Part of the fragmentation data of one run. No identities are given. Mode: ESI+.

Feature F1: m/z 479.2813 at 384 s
[121.102, 6]
[133.100, 6]
[135.115, 6]
[161.131, 13]
[173.095, 7]
[175.111, 9]
[175.145, 6]
[189.162, 14]
[245.225, 19]
[310.303, 8]
[341.302, 65]
[381.313, 100]
[382.314, 33]
[383.319, 8]

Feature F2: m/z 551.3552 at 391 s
[104.099, 3]
[105.094, 3]
[125.006, 3]
[131.083, 3]
[142.928, 3]
[171.066, 3]
[184.076, 28]
[185.078, 5]
[341.297, 10]
[368.326, 3]
[461.228, 3]
[461.258, 7]
[532.376, 3]
[551.360, 100]

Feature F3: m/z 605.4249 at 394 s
[133.097, 4]
[142.935, 10]
[190.959, 9]
[234.994, 3]
[272.087, 3]
[337.103, 4]
[504.242, 4]
[509.277, 4]
[521.242, 12]
[521.277, 13]
[522.274, 10]
[539.272, 9]
[545.289, 4]
[605.421, 100]

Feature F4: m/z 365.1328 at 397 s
[95.071, 29]
[126.065, 100]
[139.074, 95]
[159.116, 74]
[161.122, 42]
[173.137, 57]
[175.148, 41]
[201.166, 51]
[213.166, 51]
[227.173, 34]
[241.192, 36]
[255.216, 39]
[294.317, 76]
[336.334, 37]

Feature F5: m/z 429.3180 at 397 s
[107.085, 8]
[190.952, 7]
[191.187, 7]
[239.189, 5]
[250.153, 6]
[257.216, 6]
[272.164, 5]
[355.181, 8]
[411.311, 8]
[427.230, 6]
[429.316, 100]

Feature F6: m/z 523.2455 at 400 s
[104.106, 5]
[142.937, 100]
[144.936, 5]
[148.003, 7]
[155.012, 6]
[160.947, 5]
[173.015, 4]
[184.072, 55]
[341.307, 14]
[486.268, 8]
[523.251, 44]

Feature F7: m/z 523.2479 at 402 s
[104.104, 9]
[142.898, 7]
[142.938, 100]
[148.003, 22]
[184.039, 8]
[184.073, 78]
[309.223, 7]
[341.307, 24]
[342.315, 7]
[486.263, 8]
[487.265, 14]
[506.328, 7]
[521.334, 9]
[523.242, 39]

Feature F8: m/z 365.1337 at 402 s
[95.091, 6]
[108.093, 7]
[109.101, 7]
[119.083, 6]
[126.046, 11]
[126.065, 8]
[149.027, 6]
[161.130, 6]
[210.955, 6]
[294.314, 6]
[365.138, 100]

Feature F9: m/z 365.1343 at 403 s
[95.055, 30]
[95.087, 25]
[126.068, 67]
[139.074, 67]
[145.048, 25]
[161.113, 31]
[185.127, 47]
[294.311, 50]
[309.209, 27]
[337.207, 27]
[365.131, 100]

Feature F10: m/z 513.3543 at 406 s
[104.104, 7]
[113.020, 6]
[135.118, 8]
[147.120, 7]
[168.152, 5]
[291.206, 5]
[337.115, 6]
[337.233, 5]
[339.292, 6]
[423.326, 7]
[423.356, 8]
[441.339, 14]
[513.350, 100]

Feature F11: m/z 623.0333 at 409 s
[331.949, 12]
[351.961, 9]
[393.970, 23]
[413.980, 16]
[415.974, 11]
[455.983, 19]
[475.995, 23]
[477.990, 37]
[540.004, 100]
[541.018, 10]
[558.021, 33]
[619.441, 18]
[620.442, 18]
[623.033, 81]

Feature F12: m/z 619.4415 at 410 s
[287.951, 6]
[290.927, 6]
[331.953, 9]
[351.953, 7]
[393.973, 16]
[413.977, 11]
[415.968, 14]
[455.989, 12]
[475.992, 19]
[477.989, 25]
[540.006, 77]
[540.991, 7]
[558.014, 26]
[619.439, 100]

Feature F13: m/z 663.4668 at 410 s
[133.986, 3]
[184.077, 2]
[337.099, 8]
[390.836, 3]
[483.253, 2]
[527.270, 4]
[622.027, 6]
[663.463, 100]

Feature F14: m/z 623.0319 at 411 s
[289.941, 13]
[393.967, 18]
[413.980, 13]
[415.974, 15]
[455.990, 18]
[475.990, 23]
[477.986, 36]
[540.006, 100]
[541.008, 13]
[558.017, 24]
[619.443, 25]
[620.437, 30]
[621.445, 12]
[623.033, 95]

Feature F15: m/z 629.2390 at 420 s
[105.032, 5]
[163.069, 7]
[189.012, 5]
[251.118, 4]
[261.108, 37]
[262.105, 7]
[303.227, 4]
[307.880, 6]
[409.126, 30]
[410.130, 9]
[445.215, 4]
[507.184, 11]
[626.412, 5]
[629.237, 100]

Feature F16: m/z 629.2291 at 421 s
[105.034, 4]
[163.079, 5]
[185.056, 4]
[260.208, 4]
[261.109, 55]
[262.114, 11]
[287.091, 5]
[301.144, 4]
[409.126, 36]
[410.128, 7]
[449.148, 5]
[507.206, 22]
[508.220, 4]
[629.235, 100]

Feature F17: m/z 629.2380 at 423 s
[163.075, 5]
[189.014, 8]
[261.106, 72]
[262.110, 14]
[287.083, 6]
[409.054, 7]
[409.125, 44]
[410.126, 11]
[507.199, 19]
[508.167, 4]
[629.236, 100]

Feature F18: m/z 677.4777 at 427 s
[138.034, 4]
[150.064, 4]
[170.957, 3]
[184.077, 4]
[200.948, 6]
[202.969, 4]
[204.084, 6]
[205.093, 4]
[309.199, 3]
[312.141, 3]
[349.069, 12]
[353.270, 7]
[501.294, 5]
[677.483, 100]

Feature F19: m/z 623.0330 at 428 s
[289.937, 9]
[331.952, 13]
[351.959, 8]
[393.966, 22]
[413.986, 11]
[415.972, 19]
[455.986, 22]
[457.980, 10]
[475.994, 22]
[477.986, 33]
[540.007, 94]
[541.005, 12]
[558.018, 26]
[623.032, 100]

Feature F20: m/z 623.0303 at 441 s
[289.947, 10]
[331.949, 11]
[351.962, 8]
[353.950, 6]
[393.975, 30]
[413.980, 17]
[415.973, 19]
[455.988, 26]
[475.994, 32]
[477.989, 53]
[540.006, 100]
[541.004, 15]
[558.010, 27]
[623.036, 89]

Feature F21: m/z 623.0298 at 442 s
[125.991, 10]
[290.929, 10]
[331.953, 13]
[393.971, 31]
[413.980, 25]
[415.979, 14]
[455.991, 17]
[457.976, 12]
[475.996, 29]
[477.987, 41]
[540.007, 100]
[541.010, 20]
[558.011, 31]
[623.032, 98]

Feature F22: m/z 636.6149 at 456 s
[250.208, 6]
[250.256, 5]
[252.217, 4]
[252.260, 16]
[264.265, 100]
[265.276, 19]
[266.273, 6]
[282.277, 22]
[283.283, 14]
[309.270, 5]
[618.608, 7]
[619.617, 4]

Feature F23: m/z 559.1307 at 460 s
[184.040, 5]
[275.064, 5]
[299.062, 6]
[357.073, 5]
[559.131, 100]

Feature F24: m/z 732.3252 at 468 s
[184.075, 100]
[200.956, 11]
[216.928, 6]
[337.095, 5]
[406.251, 39]
[407.260, 23]
[410.879, 5]

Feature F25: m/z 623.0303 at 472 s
[274.929, 11]
[289.941, 9]
[331.952, 15]
[393.970, 32]
[413.974, 15]
[415.975, 15]
[455.985, 20]
[475.989, 21]
[477.989, 56]
[539.925, 10]
[540.007, 100]
[541.013, 19]
[558.017, 33]
[623.035, 98]

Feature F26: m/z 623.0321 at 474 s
[291.940, 7]
[351.956, 13]
[353.955, 8]
[393.971, 21]
[413.975, 18]
[415.970, 15]
[455.982, 14]
[457.984, 8]
[475.993, 21]
[477.989, 38]
[540.009, 100]
[541.017, 12]
[558.013, 25]
[623.028, 68]

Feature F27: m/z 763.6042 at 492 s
[184.073, 32]
[200.953, 7]
[216.898, 4]
[216.927, 10]
[226.923, 4]
[226.956, 6]
[393.295, 100]
[394.301, 29]

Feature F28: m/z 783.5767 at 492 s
[184.072, 36]
[301.139, 10]
[393.202, 5]
[393.295, 100]
[394.302, 29]
[413.265, 63]
[414.266, 11]

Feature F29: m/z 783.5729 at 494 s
[174.953, 7]
[184.072, 100]
[185.079, 5]
[301.140, 10]
[310.926, 4]
[393.228, 10]
[393.296, 97]
[394.261, 9]
[394.301, 27]
[395.296, 5]
[413.265, 62]
[414.275, 11]

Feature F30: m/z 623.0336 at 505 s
[216.917, 10]
[331.955, 14]
[393.949, 16]
[393.972, 17]
[413.983, 11]
[415.972, 16]
[455.990, 24]
[475.997, 29]
[477.993, 47]
[540.005, 87]
[540.978, 10]
[541.013, 10]
[558.021, 29]
[623.034, 100]

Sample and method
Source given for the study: animalia
Acquired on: maXis
Preparation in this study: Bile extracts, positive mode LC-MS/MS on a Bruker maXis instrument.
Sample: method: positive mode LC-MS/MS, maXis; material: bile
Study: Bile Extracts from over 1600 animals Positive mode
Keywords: Bile Acids, Animals, Bile Salts
